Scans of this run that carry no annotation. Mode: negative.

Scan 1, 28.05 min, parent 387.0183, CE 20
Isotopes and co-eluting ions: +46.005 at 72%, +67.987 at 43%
384.295;8% 370.303;7% 367.965;15% 303.991;25% 303.022;43% 254.978;100% 232.984;14% 228.087;38% 223.022;73% 223.002;31% 216.987;20% 186.999;36% 185.808;7% 146.903;7%

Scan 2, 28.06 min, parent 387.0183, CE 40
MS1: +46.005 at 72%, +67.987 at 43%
381.892;15% 282.977;88% 280.237;12% 260.254;9% 258.918;7% 247.226;25% 235.821;8% 222.996;77% 202.206;7% 190.991;100% 170.022;7% 149.838;19% 141.923;15% 116.072;7%

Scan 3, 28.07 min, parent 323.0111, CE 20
320.716;9% 276.100;8% 249.862;10% 223.259;9% 196.997;51% 195.005;90% 180.959;9% 179.149;14% 172.051;100% 171.022;29% 143.935;15% 131.048;91% 105.971;8% 101.909;8%

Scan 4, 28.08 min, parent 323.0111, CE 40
318.758;21% 290.315;28% 247.013;21% 214.989;100% 204.820;10% 194.990;72% 177.140;11% 159.051;30% 156.108;9% 155.937;11% 152.993;99% 138.940;8% 122.119;10% 112.117;8%

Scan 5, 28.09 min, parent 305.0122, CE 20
291.271;7% 288.890;29% 283.128;7% 279.850;7% 264.985;16% 253.289;22% 250.853;7% 193.952;18% 175.001;47% 173.055;5% 164.884;5% 152.051;16% 131.909;7% 131.883;100%

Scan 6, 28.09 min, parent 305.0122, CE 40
285.297;5% 274.698;7% 203.162;5% 196.059;5% 195.820;5% 160.998;72% 150.137;17% 142.990;18% 132.137;6% 129.029;6% 128.996;100% 109.996;53% 108.147;7% 104.996;27%

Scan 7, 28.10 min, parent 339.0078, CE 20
334.407;10% 299.026;97% 268.835;27% 259.030;45% 251.807;8% 246.811;8% 187.014;9% 166.987;100% 164.992;36% 149.001;74% 142.973;13% 139.022;51% 130.993;41% 118.993;59%

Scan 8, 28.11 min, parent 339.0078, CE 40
326.853;11% 320.168;14% 283.866;13% 218.192;20% 216.813;11% 202.992;100% 191.188;10% 178.992;78% 166.899;18% 143.085;10% 137.164;93% 124.932;14% 116.991;63% 105.028;12%

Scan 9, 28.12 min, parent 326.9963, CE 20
313.848;8% 306.982;48% 304.785;10% 295.750;6% 278.816;12% 263.760;100% 246.977;39% 238.998;30% 233.940;10% 230.834;11% 211.901;6% 207.002;50% 181.161;14% 163.837;28%

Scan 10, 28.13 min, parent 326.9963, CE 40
319.323;8% 270.070;8% 268.937;12% 255.133;7% 244.721;82% 226.911;8% 205.797;8% 185.004;8% 184.810;11% 168.989;73% 161.045;8% 140.996;84% 128.993;100% 118.986;30%

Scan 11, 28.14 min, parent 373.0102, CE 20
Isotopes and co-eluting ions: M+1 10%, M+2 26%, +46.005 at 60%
312.970;51% 288.992;55% 248.995;80% 241.023;14% 241.005;34% 228.979;48% 226.997;26% 206.009;43% 194.986;96% 178.992;87% 175.099;13% 173.082;44% 170.158;12% 121.065;100%

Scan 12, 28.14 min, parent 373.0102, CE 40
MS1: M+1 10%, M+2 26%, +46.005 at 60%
352.087;22% 348.314;12% 291.882;17% 242.972;100% 229.236;11% 228.994;16% 227.849;10% 217.828;11% 195.098;32% 176.957;10% 161.031;24% 153.990;37% 137.990;11% 116.998;86%

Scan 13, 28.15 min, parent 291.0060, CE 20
270.256;9% 267.718;10% 245.916;21% 231.215;19% 231.066;12% 230.988;30% 212.124;11% 204.987;100% 177.825;11% 165.063;9% 156.988;87% 155.114;24% 120.152;54% 104.100;20%

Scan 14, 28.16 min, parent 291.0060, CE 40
268.202;8% 262.094;9% 242.845;7% 207.837;16% 197.811;7% 196.785;12% 194.951;7% 186.040;10% 185.188;9% 172.022;10% 152.994;32% 117.066;7% 116.994;100% 101.979;15%

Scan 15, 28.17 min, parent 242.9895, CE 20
239.928;11% 233.249;15% 223.831;10% 201.875;13% 198.859;12% 186.981;8% 183.051;9% 183.005;100% 181.118;29% 150.178;13% 144.022;8% 132.000;8% 126.898;18% 102.130;22%

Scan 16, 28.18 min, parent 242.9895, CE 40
240.141;4% 239.077;3% 234.838;6% 233.000;3% 230.982;7% 215.036;100% 200.047;2% 187.062;3% 170.966;5% 129.172;5% 124.954;9% 122.958;6% 112.010;2% 103.858;6%

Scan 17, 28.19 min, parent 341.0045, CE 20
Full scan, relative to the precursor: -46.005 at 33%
321.177;9% 315.779;4% 298.885;7% 297.996;40% 267.815;5% 243.794;6% 220.241;8% 217.023;10% 216.985;100% 194.987;9% 191.168;5% 190.914;5% 187.823;5% 126.003;49%

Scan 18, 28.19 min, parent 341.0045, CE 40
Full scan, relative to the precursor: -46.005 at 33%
319.924;7% 290.281;7% 260.200;7% 239.030;10% 233.191;7% 216.987;39% 188.878;13% 153.172;30% 149.018;100% 144.837;6% 129.825;18% 119.114;8% 116.994;73% 105.017;12%

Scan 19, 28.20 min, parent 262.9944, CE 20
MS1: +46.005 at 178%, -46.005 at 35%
255.882;6% 254.059;9% 242.984;74% 232.952;7% 231.040;6% 181.020;7% 176.067;11% 150.072;39% 128.995;51% 120.129;6% 116.997;100% 111.140;5% 107.880;5% 102.036;45%

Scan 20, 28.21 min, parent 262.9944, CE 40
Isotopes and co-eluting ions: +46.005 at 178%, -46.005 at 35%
260.172;15% 256.763;20% 223.836;23% 206.201;22% 202.989;37% 192.121;11% 161.191;11% 152.848;8% 151.853;14% 128.999;100% 116.993;74% 116.019;10% 114.996;10% 113.961;13%

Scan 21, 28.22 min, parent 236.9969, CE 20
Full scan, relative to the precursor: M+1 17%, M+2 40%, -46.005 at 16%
228.784;19% 220.164;5% 216.987;100% 216.833;6% 207.832;9% 201.831;8% 199.045;4% 187.091;36% 184.866;4% 179.135;75% 177.066;7% 164.987;4% 141.021;4% 110.883;5%

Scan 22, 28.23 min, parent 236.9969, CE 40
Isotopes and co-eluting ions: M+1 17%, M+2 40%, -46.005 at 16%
226.042;10% 212.778;11% 200.785;11% 170.916;9% 160.998;28% 149.119;13% 147.993;39% 147.057;100% 141.027;17% 135.819;12% 128.943;8% 123.139;12% 119.087;11% 116.994;77%

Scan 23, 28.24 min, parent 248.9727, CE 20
248.973;100% 234.802;3% 234.754;2% 204.204;2% 172.996;25% 170.871;3% 137.163;4%

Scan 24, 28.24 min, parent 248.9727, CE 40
185.106;70% 167.862;67% 146.036;58% 116.079;100%

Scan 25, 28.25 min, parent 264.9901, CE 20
252.149;11% 236.740;14% 233.143;13% 225.024;6% 220.881;6% 204.991;100% 178.991;62% 167.169;10% 156.007;6% 140.911;6% 133.178;10% 133.154;7% 132.825;14% 100.984;7%

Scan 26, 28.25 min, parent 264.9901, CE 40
244.132;25% 222.834;15% 216.992;28% 214.200;14% 209.036;11% 187.990;13% 169.918;25% 164.046;24% 156.042;11% 146.192;13% 138.993;23% 131.949;100% 128.982;13% 109.901;13%

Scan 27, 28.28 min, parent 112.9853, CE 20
110.603;100% 106.781;100% 103.898;70% 103.707;100% 101.860;90%

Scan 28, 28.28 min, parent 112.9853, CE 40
108.861;100% 104.898;50% 100.978;50% 100.137;50%

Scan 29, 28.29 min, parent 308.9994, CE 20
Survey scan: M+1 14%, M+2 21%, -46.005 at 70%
305.005;29% 298.290;9% 288.985;33% 281.924;10% 259.220;15% 248.992;100% 224.974;10% 221.006;99% 218.069;12% 208.775;12% 182.984;71% 170.984;62% 147.929;19% 109.082;9%

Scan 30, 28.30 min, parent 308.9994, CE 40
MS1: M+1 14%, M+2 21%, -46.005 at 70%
306.969;33% 258.208;30% 233.239;42% 233.138;36% 216.005;36% 210.097;33% 193.029;69% 190.991;30% 187.995;56% 154.175;36% 126.980;74% 121.862;100% 103.856;33% 101.860;36%

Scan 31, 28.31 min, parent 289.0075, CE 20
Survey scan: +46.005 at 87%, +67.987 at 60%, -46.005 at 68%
267.256;47% 265.193;15% 263.277;10% 245.845;14% 229.274;22% 221.145;27% 217.255;11% 207.041;9% 190.923;15% 171.804;14% 139.019;67% 128.995;100% 128.040;11% 109.979;12%

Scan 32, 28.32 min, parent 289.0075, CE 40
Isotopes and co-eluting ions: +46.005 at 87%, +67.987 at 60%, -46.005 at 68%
262.916;100% 258.264;29% 240.219;84% 226.838;23% 200.052;35% 189.243;54% 185.207;46% 183.093;42% 171.890;39% 166.935;35% 158.829;45% 123.916;48% 122.119;55% 112.902;26%

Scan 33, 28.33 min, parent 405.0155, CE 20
405.013;43% 386.992;92% 332.996;30% 320.996;40% 309.148;34% 300.999;21% 284.982;51% 271.303;17% 261.135;41% 260.998;99% 254.981;41% 245.099;18% 244.982;31% 240.986;100%

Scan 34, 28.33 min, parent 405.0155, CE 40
334.989;35% 328.968;5% 294.311;6% 273.167;7% 262.302;6% 242.169;8% 240.986;100% 240.958;44% 197.943;6% 190.996;35% 155.900;7% 141.025;6% 140.998;76% 112.069;5%

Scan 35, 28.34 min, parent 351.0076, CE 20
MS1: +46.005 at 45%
348.119;6% 290.977;51% 289.251;6% 283.714;11% 245.004;100% 226.989;70% 216.987;31% 197.029;6% 196.998;62% 186.027;6% 177.000;9% 153.055;7% 149.991;9% 118.991;44%

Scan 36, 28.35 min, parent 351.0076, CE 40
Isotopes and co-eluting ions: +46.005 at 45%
343.909;12% 331.382;9% 299.264;44% 239.756;9% 220.173;18% 211.901;10% 188.801;9% 178.995;60% 172.926;27% 154.988;100% 153.201;10% 142.987;100% 109.078;9% 103.866;11%

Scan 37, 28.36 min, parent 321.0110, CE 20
281.003;20% 258.997;100% 254.850;12% 245.960;17% 240.988;30% 232.979;34% 216.977;48% 213.829;16% 169.062;11% 169.045;43% 128.995;98% 120.991;29% 120.076;7% 116.995;52%

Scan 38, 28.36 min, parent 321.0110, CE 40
317.195;6% 312.851;8% 288.264;8% 286.167;9% 280.899;15% 230.080;7% 215.770;7% 204.109;8% 163.032;6% 149.850;9% 143.189;6% 129.018;8% 128.995;100% 107.851;6%

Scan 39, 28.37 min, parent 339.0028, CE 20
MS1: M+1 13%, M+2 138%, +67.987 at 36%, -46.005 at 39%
310.874;6% 298.819;7% 278.985;100% 269.759;7% 269.742;7% 249.231;6% 241.009;46% 232.986;61% 210.997;53% 172.803;10% 168.074;13% 157.039;30% 146.988;75% 120.994;49%

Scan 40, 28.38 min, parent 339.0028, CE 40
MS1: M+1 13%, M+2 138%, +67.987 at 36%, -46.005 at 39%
316.273;7% 286.168;8% 227.167;8% 222.999;78% 194.165;10% 186.022;8% 161.820;7% 144.996;74% 131.011;21% 111.052;7% 111.023;100% 102.998;75% 101.912;6% 100.935;8%

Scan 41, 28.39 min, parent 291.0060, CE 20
274.335;14% 256.791;7% 250.979;16% 231.237;5% 230.178;16% 225.242;5% 201.846;7% 187.026;8% 186.995;100% 177.923;6% 165.796;6% 165.130;9% 121.081;10% 108.989;75%

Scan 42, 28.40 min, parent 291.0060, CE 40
287.792;10% 275.038;7% 261.284;8% 211.212;8% 196.805;7% 180.861;19% 177.203;10% 174.181;7% 164.997;100% 147.971;14% 145.059;11% 131.833;11% 119.908;9% 110.923;10%

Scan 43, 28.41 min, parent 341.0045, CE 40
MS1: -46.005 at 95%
308.018;12% 307.268;14% 304.259;18% 252.801;35% 251.913;60% 216.993;72% 204.050;40% 195.038;12% 190.995;100% 188.835;15% 185.846;22% 164.068;42% 135.026;79% 117.926;16%

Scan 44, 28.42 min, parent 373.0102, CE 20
366.020;4% 357.930;4% 355.888;4% 323.905;4% 308.079;4% 303.002;10% 285.169;26% 280.987;55% 249.045;5% 248.996;100% 230.984;46% 228.988;25% 227.000;24% 184.144;4%

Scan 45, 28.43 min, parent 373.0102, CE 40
360.232;9% 319.099;7% 304.865;11% 295.016;75% 264.990;36% 233.170;9% 228.991;64% 192.990;38% 178.993;88% 171.194;12% 158.033;8% 158.006;100% 151.002;25% 129.129;10%

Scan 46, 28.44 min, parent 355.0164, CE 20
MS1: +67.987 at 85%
294.975;81% 284.857;12% 281.942;14% 275.905;11% 266.999;85% 234.986;28% 231.004;100% 211.133;33% 204.988;41% 195.906;58% 167.817;10% 153.064;9% 140.844;11% 129.963;13%

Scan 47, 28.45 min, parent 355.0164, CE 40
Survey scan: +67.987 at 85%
346.169;8% 297.198;7% 266.741;8% 266.287;13% 238.155;13% 215.000;13% 198.942;10% 194.956;34% 189.854;9% 188.816;11% 179.015;9% 178.988;100% 169.049;8% 116.992;22%

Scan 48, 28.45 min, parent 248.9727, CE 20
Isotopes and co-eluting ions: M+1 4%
248.973;100% 221.978;1% 207.847;1% 192.922;1% 191.087;1% 168.155;1% 153.919;5% 134.009;1%

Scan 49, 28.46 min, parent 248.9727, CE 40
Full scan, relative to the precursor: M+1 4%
236.772;8% 202.919;11% 150.997;7% 119.080;5% 116.997;100%

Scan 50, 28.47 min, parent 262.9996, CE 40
236.147;5% 232.867;5% 228.963;4% 221.905;6% 215.765;6% 202.993;100% 197.894;4% 185.179;9% 182.135;10% 166.949;6% 163.214;4% 153.046;4% 137.112;3% 116.994;70%

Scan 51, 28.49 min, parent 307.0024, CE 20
281.347;9% 266.985;42% 266.832;9% 246.994;80% 232.158;13% 221.003;55% 220.086;10% 216.984;56% 213.754;11% 204.239;10% 181.006;100% 173.897;16% 170.085;9% 114.996;81%

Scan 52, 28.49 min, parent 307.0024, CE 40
302.678;14% 262.021;20% 244.734;13% 242.050;25% 239.267;23% 230.166;16% 188.028;19% 187.133;39% 184.949;23% 182.182;17% 176.807;23% 174.012;30% 127.102;16% 109.090;100%

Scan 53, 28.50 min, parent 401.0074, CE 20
397.901;9% 385.912;10% 282.111;6% 276.982;9% 241.963;6% 241.920;52% 238.991;45% 222.240;6% 220.768;12% 182.992;19% 176.862;7% 164.144;10% 160.966;9% 143.069;100%

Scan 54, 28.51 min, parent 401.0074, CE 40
366.932;14% 284.188;7% 256.984;49% 227.810;61% 206.980;20% 204.119;9% 199.195;7% 192.088;9% 178.898;9% 171.849;7% 169.972;8% 155.018;8% 149.000;100% 125.987;9%

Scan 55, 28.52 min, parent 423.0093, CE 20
401.919;20% 367.185;6% 362.987;32% 351.702;7% 347.315;6% 319.014;33% 318.995;23% 299.048;7% 298.989;100% 275.832;25% 249.879;5% 163.050;5% 161.147;14% 106.935;8%

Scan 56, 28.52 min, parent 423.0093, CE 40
354.865;10% 309.374;14% 279.993;100% 278.984;68% 278.746;7% 256.986;46% 245.943;7% 240.991;82% 227.923;9% 222.994;38% 220.852;82% 211.988;33% 190.992;57% 124.160;8%

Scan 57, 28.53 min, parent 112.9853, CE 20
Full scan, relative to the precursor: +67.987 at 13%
103.350;78% 101.303;100% 100.723;57%

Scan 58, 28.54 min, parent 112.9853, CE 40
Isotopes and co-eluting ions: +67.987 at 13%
106.232;30% 102.225;69% 100.953;100%

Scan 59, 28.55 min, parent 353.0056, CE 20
342.070;48% 315.787;17% 312.052;8% 293.030;14% 283.263;69% 279.163;73% 272.174;10% 265.806;10% 252.983;100% 211.881;8% 210.961;11% 175.019;16% 125.851;30% 107.921;58%

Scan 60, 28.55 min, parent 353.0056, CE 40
334.051;11% 320.924;9% 252.998;69% 245.015;100% 243.133;8% 240.974;60% 231.924;6% 216.056;17% 211.861;8% 197.025;20% 177.070;21% 173.027;9% 138.011;7% 100.894;10%

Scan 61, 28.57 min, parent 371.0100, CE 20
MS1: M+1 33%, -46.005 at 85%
320.056;23% 291.134;17% 276.967;9% 267.269;13% 266.989;71% 258.727;58% 252.989;30% 244.984;93% 242.986;48% 238.992;81% 220.985;83% 198.997;100% 181.151;8% 158.991;78%

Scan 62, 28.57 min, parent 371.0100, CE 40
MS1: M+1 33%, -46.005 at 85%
357.759;7% 334.158;12% 319.789;5% 264.028;7% 249.005;100% 240.990;34% 213.178;7% 197.039;5% 194.015;8% 163.197;5% 141.029;5% 140.997;52% 132.025;5% 127.004;5%

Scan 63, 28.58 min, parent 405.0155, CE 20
385.947;11% 317.065;9% 317.021;99% 291.855;11% 281.002;100% 261.211;16% 260.986;25% 247.286;10% 243.299;51% 240.985;23% 225.750;19% 223.073;13% 209.002;13% 184.999;61%

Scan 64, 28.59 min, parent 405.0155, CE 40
354.904;8% 261.000;100% 252.992;31% 240.986;65% 219.081;11% 214.801;13% 205.049;9% 205.032;34% 179.023;8% 178.995;68% 163.841;9% 162.190;13% 122.869;18% 116.993;59%

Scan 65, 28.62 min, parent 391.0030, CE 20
388.409;7% 359.794;7% 282.982;29% 274.133;5% 266.987;100% 253.990;9% 251.988;17% 244.169;11% 241.277;4% 218.763;7% 215.071;5% 133.061;4% 128.939;4% 113.062;33%

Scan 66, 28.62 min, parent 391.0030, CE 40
373.870;22% 346.959;11% 344.780;11% 333.239;12% 298.242;12% 291.835;11% 290.352;20% 286.243;15% 269.186;12% 266.986;100% 265.154;21% 196.815;28% 192.174;16% 116.996;71%

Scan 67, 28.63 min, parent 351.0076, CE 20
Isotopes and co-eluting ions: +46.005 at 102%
330.996;57% 312.994;69% 310.990;81% 300.155;10% 290.986;31% 281.090;15% 264.985;50% 254.983;48% 244.988;88% 226.991;16% 225.014;100% 206.987;66% 128.999;25% 108.123;68%

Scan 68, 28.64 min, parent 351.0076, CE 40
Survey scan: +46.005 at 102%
343.690;16% 324.225;14% 243.950;9% 242.984;76% 240.978;41% 235.042;10% 204.840;13% 198.995;39% 194.199;10% 190.996;47% 179.015;60% 178.991;31% 152.033;11% 108.009;100%

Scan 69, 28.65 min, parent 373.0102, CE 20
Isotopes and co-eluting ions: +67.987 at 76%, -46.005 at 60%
311.346;10% 306.997;57% 303.174;8% 289.334;9% 288.993;11% 286.355;12% 284.996;44% 272.976;23% 264.985;100% 248.991;76% 228.981;11% 177.867;9% 140.139;17% 136.984;14%

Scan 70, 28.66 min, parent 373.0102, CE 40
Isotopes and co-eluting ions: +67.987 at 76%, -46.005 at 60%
353.034;13% 339.961;8% 316.682;7% 305.291;8% 277.754;8% 255.008;16% 248.189;7% 197.006;77% 181.026;100% 173.000;61% 150.136;9% 146.814;18% 143.008;77% 139.039;41%

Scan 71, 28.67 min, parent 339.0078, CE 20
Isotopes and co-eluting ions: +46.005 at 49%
315.934;17% 298.995;53% 278.989;60% 261.908;13% 258.975;23% 248.995;47% 232.986;100% 204.989;57% 199.860;8% 197.992;68% 187.171;8% 118.115;29% 116.991;28% 114.921;30%

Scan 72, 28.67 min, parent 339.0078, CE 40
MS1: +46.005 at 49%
332.116;15% 310.170;8% 293.057;19% 286.283;71% 284.331;22% 230.766;6% 208.981;10% 203.762;8% 203.012;6% 171.010;19% 166.987;46% 162.998;100% 127.002;32% 116.999;79%

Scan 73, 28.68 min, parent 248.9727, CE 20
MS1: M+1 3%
248.973;100% 245.224;7% 217.126;3% 101.948;8%

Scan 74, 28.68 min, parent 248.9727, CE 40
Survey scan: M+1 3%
233.419;100% 219.597;32% 159.123;38% 151.160;38% 124.404;45% 105.413;32%

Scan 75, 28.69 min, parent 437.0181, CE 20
376.983;8% 333.001;11% 332.968;6% 327.011;16% 300.215;3% 283.046;2% 272.995;100% 269.959;2% 236.990;20% 234.994;32% 223.779;2% 170.984;2% 162.996;27% 146.179;6%

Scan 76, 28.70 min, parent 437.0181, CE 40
418.916;93% 350.007;8% 295.001;25% 274.991;27% 270.817;22% 252.989;93% 204.990;70% 202.992;33% 194.986;59% 186.998;100% 183.040;53% 167.187;37% 140.993;56% 112.983;47%

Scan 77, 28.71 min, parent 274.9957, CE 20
247.042;71% 235.138;4% 231.007;27% 222.009;4% 198.982;13% 190.789;4% 178.994;99% 160.094;4% 157.116;5% 144.035;4% 143.990;100% 135.038;4% 117.036;17% 115.967;7%

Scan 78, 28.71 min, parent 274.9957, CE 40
258.090;6% 244.267;6% 207.010;6% 203.816;7% 175.059;19% 150.102;39% 149.022;80% 139.182;8% 128.994;100% 123.166;8% 116.957;18% 110.989;42% 106.103;5% 103.852;12%

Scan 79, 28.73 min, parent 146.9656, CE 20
145.168;50% 142.964;39% 142.134;61% 140.835;50% 140.016;34% 137.078;83% 134.038;89% 133.949;100% 133.122;39% 132.885;67% 132.085;67% 107.894;33% 103.880;33% 101.955;39%

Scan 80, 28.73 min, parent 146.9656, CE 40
145.088;90% 137.966;50% 136.968;50% 119.091;70% 117.040;94% 110.923;100% 110.879;100% 110.043;50%

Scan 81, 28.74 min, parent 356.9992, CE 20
270.980;23% 251.196;53% 243.003;100% 237.002;52% 235.298;16% 232.963;49% 229.008;49% 228.989;37% 183.009;62% 180.988;85% 156.987;41% 132.979;50% 117.021;77% 116.999;78%

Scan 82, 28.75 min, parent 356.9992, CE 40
349.119;8% 331.844;8% 311.187;9% 292.297;20% 240.982;100% 231.897;9% 228.995;30% 199.965;8% 192.884;10% 182.985;72% 174.140;8% 140.994;69% 139.039;18% 103.001;22%

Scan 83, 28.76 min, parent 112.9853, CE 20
109.511;100% 108.357;30% 106.125;40% 103.640;45% 103.438;35%

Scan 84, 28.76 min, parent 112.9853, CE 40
106.100;100%

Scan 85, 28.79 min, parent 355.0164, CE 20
303.919;26% 238.997;47% 235.000;52% 233.076;69% 215.081;9% 190.987;28% 185.804;7% 178.798;9% 177.061;47% 156.161;9% 154.997;48% 115.006;15% 113.020;9% 112.983;100%

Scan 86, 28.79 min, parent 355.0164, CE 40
350.413;9% 315.680;7% 307.756;7% 259.052;7% 227.036;7% 225.739;6% 222.279;7% 217.925;6% 213.915;13% 198.080;9% 170.081;6% 114.996;59% 108.988;100% 104.996;31%

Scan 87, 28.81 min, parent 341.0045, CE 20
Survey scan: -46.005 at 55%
281.780;12% 276.992;100% 276.973;45% 253.005;31% 249.978;10% 240.986;68% 237.227;12% 236.992;82% 227.776;24% 224.190;15% 216.987;33% 200.027;11% 186.202;12% 174.053;10%

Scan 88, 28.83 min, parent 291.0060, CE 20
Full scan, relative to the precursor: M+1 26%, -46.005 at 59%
287.745;7% 253.032;8% 252.038;7% 250.973;100% 243.105;9% 235.967;82% 211.003;48% 185.117;8% 184.087;6% 179.005;39% 174.912;12% 165.210;15% 164.991;31% 123.101;12%

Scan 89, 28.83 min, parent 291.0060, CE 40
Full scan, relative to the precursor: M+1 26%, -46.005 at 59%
223.101;62% 219.056;6% 218.828;9% 185.131;7% 184.224;7% 180.958;7% 173.789;10% 163.023;6% 146.015;7% 135.956;6% 132.990;100% 126.999;7% 109.009;12% 108.994;62%

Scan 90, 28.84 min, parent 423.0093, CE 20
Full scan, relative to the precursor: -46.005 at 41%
375.459;12% 348.015;11% 317.747;26% 304.174;24% 299.011;77% 294.979;39% 293.994;100% 291.105;15% 278.986;100% 275.777;37% 262.852;11% 259.014;49% 157.814;15% 126.035;16%

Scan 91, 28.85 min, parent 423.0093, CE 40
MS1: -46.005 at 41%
370.831;6% 353.942;5% 325.058;6% 320.255;18% 313.023;7% 303.241;10% 279.269;7% 278.983;48% 274.779;7% 253.084;11% 248.993;100% 209.021;47% 200.998;50% 132.045;12%

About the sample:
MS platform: Agilent 6560 Ion Mobility
Method: negative mode, DDA, reversed phase lipidomics
Run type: pooled QC
Sample: material: Kidney; chromatography: Reversed phase; Thermo Hypersil GOLD aQ (100 x 2.1mm,1.9um)
Project: Hypertonic stress promotes intracellular lipid accumulation via glutamine anaplerosis
